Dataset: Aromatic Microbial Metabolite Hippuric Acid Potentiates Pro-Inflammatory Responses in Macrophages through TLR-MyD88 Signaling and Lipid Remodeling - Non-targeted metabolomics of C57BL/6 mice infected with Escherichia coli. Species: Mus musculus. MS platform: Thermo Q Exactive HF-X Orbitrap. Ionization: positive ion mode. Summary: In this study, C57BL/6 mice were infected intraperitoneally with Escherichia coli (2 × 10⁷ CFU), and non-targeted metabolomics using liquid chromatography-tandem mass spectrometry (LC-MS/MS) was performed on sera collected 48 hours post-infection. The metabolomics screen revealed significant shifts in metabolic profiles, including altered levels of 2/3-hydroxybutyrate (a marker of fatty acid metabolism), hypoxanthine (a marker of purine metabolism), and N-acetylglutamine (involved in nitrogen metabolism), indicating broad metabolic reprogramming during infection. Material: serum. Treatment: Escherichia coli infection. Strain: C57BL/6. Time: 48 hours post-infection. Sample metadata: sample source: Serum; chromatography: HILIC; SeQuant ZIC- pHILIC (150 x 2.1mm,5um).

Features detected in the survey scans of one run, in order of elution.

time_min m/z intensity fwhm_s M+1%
8.06 229.1189 1.2e6 42 -
8.06 334.1402 8.0e5 9 21
8.06 250.0516 7.9e5 41 -
8.06 227.1030 4.0e5 7 -
8.06 200.1134 3.5e5 9 -
8.06 286.1502 3.3e5 9 -
8.08 190.1191 1.0e6 9 -
8.08 183.0869 8.7e5 6 -
8.08 342.2030 6.8e5 11 -
8.08 215.0947 6.1e5 38 -
8.08 246.1454 4.1e5 9 -
8.08 309.1087 3.6e5 7 -
8.08 230.0963 3.5e5 11 -
8.08 158.0817 3.4e5 21 -
8.08 232.1185 2.8e5 19 -
8.10 248.1135 6.0e6 9 10
8.10 88.0760 5.0e6 11 -
8.10 195.1233 2.9e6 11 -
8.10 105.0680 4.6e5 12 -
8.10 617.1812 3.8e5 51 -
8.10 156.1024 2.9e5 18 -
8.10 383.2182 2.7e5 24 -
8.11 151.0969 3.8e6 47 -
8.11 371.1140 7.8e5 9 -
8.11 112.0761 4.8e5 11 -
8.11 212.1055 4.0e5 35 -
8.11 197.0902 3.4e5 9 -
8.13 59.0608 3.1e6 23 -
8.13 365.1749 2.3e6 9 18
8.13 320.1711 4.0e5 12 -
8.15 246.1090 9.9e5 12 -
8.15 413.1775 4.2e5 9 -
8.15 333.1697 4.0e5 11 -
8.15 220.0644 3.7e5 12 -
8.15 284.1345 3.6e5 11 -
8.15 228.1086 3.1e5 11 -
8.17 105.0743 4.0e6 15 -
8.17 310.1139 4.0e6 10 11
8.17 332.0958 2.3e6 11 12
8.17 176.1287 2.0e6 6 -
8.17 136.1053 2.7e5 45 -
8.19 274.0927 3.5e6 10 11
8.19 292.1033 1.5e6 11 15
8.19 332.0761 4.0e5 11 -
8.21 314.0852 8.4e5 10 -
8.21 132.0660 6.9e5 11 -
8.21 122.0847 5.9e5 7 -
8.21 322.1073 4.7e5 9 -
8.21 212.1205 4.4e5 26 -
8.21 121.0288 3.1e5 17 -
8.23 132.1024 2.7e6 8 6
8.23 208.0645 1.7e6 9 8
8.23 233.0638 5.3e5 14 -
8.23 218.1029 3.1e5 15 -
8.25 176.1286 3.1e6 7 8
8.25 203.0535 2.9e6 8 -
8.25 235.0810 4.1e5 47 -
8.27 195.1233 2.8e6 9 -
8.27 156.9911 4.2e5 54 -
8.28 176.0923 4.8e6 10 7
8.28 132.1023 3.4e6 9 5
8.28 299.1355 3.9e5 9 -
8.32 348.0708 7.0e5 10 -
8.32 189.1239 5.3e5 11 -
8.32 346.1613 3.6e5 15 -
8.32 286.1138 3.2e5 10 -
8.32 391.9613 3.2e5 16 -
8.34 135.1019 4.0e6 73 -
8.34 90.0553 3.8e6 10 -
8.34 212.0907 1.4e6 7 -
8.34 193.9984 3.9e5 36 -
8.34 505.2262 3.8e5 11 -
8.34 153.0411 3.3e5 10 -
8.34 246.0978 3.0e5 16 -
8.36 162.1129 3.5e6 5 -
8.36 141.1138 3.4e6 8 -
8.36 171.1694 3.1e6 5 -
8.36 245.1138 7.0e5 25 -
8.36 291.0692 4.5e5 10 -
8.38 263.0742 9.8e5 10 12
8.38 294.0647 2.7e5 12 -
8.40 203.0531 6.1e6 11 6
8.40 114.0917 5.8e6 17 -
8.40 418.1940 3.0e6 9 19
8.40 154.1343 2.5e6 5 -
8.40 315.1589 1.8e6 51 -
8.40 312.1171 1.5e6 8 14
8.40 440.1759 1.3e6 8 12
8.40 227.1032 7.2e5 19 -
8.40 483.0536 6.3e5 9 -
8.40 307.0268 5.2e5 10 -
8.40 104.0730 4.4e5 15 -
8.40 118.1230 3.6e5 25 -
8.40 501.2234 3.2e5 8 -
8.40 220.0822 3.0e5 12 -
8.42 350.1815 3.1e6 9 16
8.42 195.1233 2.7e6 11 -
8.42 86.0603 1.9e6 24 -
8.42 134.0815 1.5e6 11 -
8.42 302.0714 1.0e6 22 -
